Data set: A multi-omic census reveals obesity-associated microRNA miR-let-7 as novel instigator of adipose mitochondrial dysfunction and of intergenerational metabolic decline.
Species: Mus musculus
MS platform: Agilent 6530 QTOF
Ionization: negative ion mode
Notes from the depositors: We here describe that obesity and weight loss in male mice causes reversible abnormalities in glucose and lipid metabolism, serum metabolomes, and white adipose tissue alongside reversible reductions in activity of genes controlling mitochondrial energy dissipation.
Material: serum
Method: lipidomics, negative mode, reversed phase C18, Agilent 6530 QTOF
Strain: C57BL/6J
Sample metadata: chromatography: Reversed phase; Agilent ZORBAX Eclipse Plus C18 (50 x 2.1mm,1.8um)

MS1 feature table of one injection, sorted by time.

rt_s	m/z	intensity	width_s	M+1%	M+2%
47	209.005	1.2e3	5	-	-
47	421.157	2.7e3	13	-	-
47	169.122	2.2e3	3	-	-
47	269.213	1.9e3	4	-	-
47	155.004	1.6e3	5	-	-
47	138.020	1.3e3	5	-	-
47	256.233	1.2e3	4	-	-
48	325.183	3.2e3	6	-	-
48	215.035	3.2e3	13	-	-
48	620.299	1.8e3	4	65	-
48	134.865	1.8e3	5	-	-
48	132.867	1.7e3	5	-	-
48	234.976	1.6e3	6	-	-
48	257.176	1.5e3	2	-	-
48	233.115	1.5e3	3	-	-
48	293.050	2.8e3	4	-	-
48	489.277	1.8e3	6	42	-
48	403.208	1.7e3	3	-	-
48	101.004	1.7e3	5	-	-
48	227.200	1.7e3	5	-	-
48	698.316	1.6e3	4	-	-
48	376.102	1.5e3	5	-	-
48	686.322	1.5e3	3	-	-
48	292.028	1.4e3	5	-	-
48	255.012	1.3e3	5	-	-
48	249.150	1.3e3	4	-	-
48	415.305	1.3e3	6	-	-
48	359.186	1.2e3	3	-	-
48	203.026	1.1e3	4	-	-
49	543.353	3.1e3	5	40	-
49	218.933	2.0e3	5	-	-
49	353.215	1.9e3	3	-	-
49	375.179	1.6e3	6	-	-
49	429.304	1.4e3	3	-	-
49	306.024	1.4e3	3	-	-
49	499.323	1.3e3	4	-	-
49	256.236	1.2e3	4	-	-
49	386.235	1.2e3	3	-	-
49	283.034	1.1e3	3	-	-
49	311.171	1.1e3	4	-	-
49	512.268	1.1e3	4	-	-
49	224.024	2.2e3	6	-	-
49	221.019	1.9e3	5	-	-
49	777.461	1.6e3	2	55	-
49	195.080	1.3e3	4	-	-
49	377.156	1.2e3	5	-	-
49	358.997	1.2e3	5	-	-
49	326.177	1.2e3	2	-	-
49	195.991	1.1e3	3	-	-
49	352.208	1.1e3	5	-	-
49	183.137	1.1e3	3	-	-
50	225.003	3.1e3	7	-	-
50	279.232	1.8e3	5	-	-
50	150.999	1.6e3	5	-	-
51	1162.182	2.3e3	4	-	-
51	733.438	1.9e3	3	-	-
52	1226.214	1.9e3	6	-	-
52	1214.182	1.8e3	6	-	-
52	1198.189	1.4e3	6	-	-
53	989.336	3.0e3	7	-	-
53	1186.148	2.5e3	5	-	-
53	1031.975	1.4e3	4	-	-
53	1051.950	2.1e3	5	-	-
54	1092.139	1.7e3	3	-	-
54	195.138	2.4e3	10	-	-
54	570.335	2.3e3	4	-	-
55	279.230	1.3e3	2	-	-
55	381.233	3.0e3	4	-	-
55	545.014	2.3e3	17	-	-
55	645.380	1.6e3	5	-	-
55	539.323	1.5e3	7	-	-
55	456.995	1.4e3	18	-	-
56	373.010	2.4e3	9	-	-
56	425.257	1.9e3	4	-	-
56	335.144	1.7e3	5	-	-
56	627.018	1.6e3	6	-	-
56	551.032	1.4e3	5	-	-
56	689.175	3.2e3	9	29	-
56	341.112	3.2e3	11	-	-
56	469.028	3.0e3	14	-	-
56	298.246	1.5e3	10	-	-
56	146.979	1.4e3	6	-	-
56	710.321	1.1e3	2	-	-
56	266.150	1.1e3	15	-	-
57	353.211	2.1e3	3	-	-
57	197.963	2.0e3	5	-	-
57	180.971	1.3e3	15	-	-
57	340.196	1.2e3	5	-	-
57	118.970	1.1e3	6	-	-
57	524.315	1.1e3	4	-	-
57	325.195	2.8e3	3	-	-
57	243.196	2.8e3	5	-	-
57	601.348	2.3e3	11	-	-
57	150.999	2.2e3	18	-	-
57	401.137	2.1e3	3	-	-
57	422.140	1.8e3	3	-	-
57	293.050	1.8e3	8	-	-
57	423.144	1.3e3	6	-	-
57	241.212	1.2e3	4	-	-
57	382.009	1.2e3	3	-	-
58	309.175	2.8e3	14	-	-
58	276.992	2.5e3	25	-	-
58	295.225	2.3e3	6	-	-
58	209.005	2.2e3	15	-	-
58	217.122	2.2e3	2	-	-
58	450.261	2.1e3	6	-	-
58	653.304	2.0e3	5	-	-
58	202.034	1.4e3	5	-	-
58	231.051	1.3e3	6	-	-
58	233.028	1.3e3	10	-	-
58	132.868	1.3e3	16	-	-
58	709.419	1.1e3	5	-	-
58	388.252	3.1e3	5	-	-
58	335.034	3.0e3	11	-	-
58	101.004	2.8e3	7	-	-
58	753.189	2.4e3	7	-	-
58	389.286	2.1e3	14	41	-
58	733.458	1.9e3	3	-	-
58	538.997	1.6e3	9	-	-
58	509.286	1.5e3	5	-	-
58	571.322	1.5e3	6	-	-
58	329.017	1.4e3	7	-	-
58	161.046	1.3e3	15	-	-
58	358.999	1.2e3	6	-	-
59	375.181	2.6e3	13	-	-
59	777.493	1.7e3	7	48	-
59	900.340	1.4e3	8	-	-
59	335.218	1.4e3	9	-	-
59	677.421	1.3e3	2	-	-
59	496.292	1.2e3	8	-	-
59	306.025	2.3e3	16	-	-
59	336.182	2.2e3	7	-	-
59	340.125	1.9e3	9	-	-
59	495.294	1.3e3	6	-	-
59	187.020	1.3e3	10	-	-
59	365.035	1.2e3	9	-	-
60	400.146	3.0e3	117	-	-
60	563.329	2.6e3	7	-	-
60	630.385	2.3e3	8	-	-
60	353.218	2.2e3	7	-	-
60	555.317	1.9e3	4	-	-
60	556.315	1.9e3	5	-	-
60	233.024	1.3e3	7	-	-
60	533.284	1.2e3	5	-	-
60	818.338	2.1e3	10	-	-
60	269.211	2.0e3	7	-	-
60	824.358	1.9e3	12	-	-
60	499.269	1.7e3	5	-	-
60	422.133	1.4e3	3	-	-
60	1080.005	1.3e3	5	-	-
60	510.304	1.3e3	12	-	-
60	431.196	1.2e3	4	-	-
60	380.244	1.1e3	6	-	-
60	103.040	1.1e3	8	-	-
61	401.196	3.1e3	6	-	-
61	283.032	2.3e3	34	-	-
61	303.160	2.2e3	6	-	-
61	605.342	2.0e3	4	-	-
61	337.223	1.8e3	3	-	-
61	174.004	1.6e3	2	-	-
61	647.348	1.3e3	6	-	-
61	198.076	1.2e3	5	-	-
61	185.154	2.1e3	10	-	-
61	451.270	1.8e3	5	-	-
61	373.014	1.7e3	3	-	-
61	629.353	1.5e3	4	-	-
61	217.162	1.2e3	6	-	-
61	209.153	1.2e3	8	-	-
62	564.329	2.6e3	12	-	-
62	733.467	1.8e3	6	-	-
62	203.030	1.7e3	16	-	-
62	599.354	1.6e3	7	-	-
62	638.358	1.5e3	4	-	-
62	227.201	1.4e3	13	-	-
62	239.127	1.3e3	2	-	-
62	128.034	1.2e3	19	-	-
62	818.459	1.1e3	6	-	-
62	221.154	3.1e3	9	-	-
62	212.095	1.9e3	12	-	-
62	569.331	1.5e3	11	-	-
62	186.039	1.5e3	19	-	-
62	240.974	1.4e3	11	-	-
62	762.441	1.4e3	5	-	-
62	665.398	1.1e3	7	-	-
62	513.310	1.1e3	10	-	-
63	737.343	2.5e3	10	-	-
63	689.437	2.2e3	5	-	-
63	294.178	1.6e3	4	-	-
63	220.083	1.3e3	19	-	-
63	181.008	2.4e3	25	-	-
63	800.415	1.7e3	5	51	-
63	135.030	1.7e3	16	-	-
63	212.098	1.7e3	8	-	-
63	506.278	1.3e3	5	-	-
63	817.201	1.3e3	7	-	-
64	605.348	2.6e3	6	-	-
64	1179.679	2.6e3	7	61	33
64	425.236	2.0e3	4	-	-
64	573.339	1.6e3	6	-	-
64	774.440	1.4e3	7	72	-
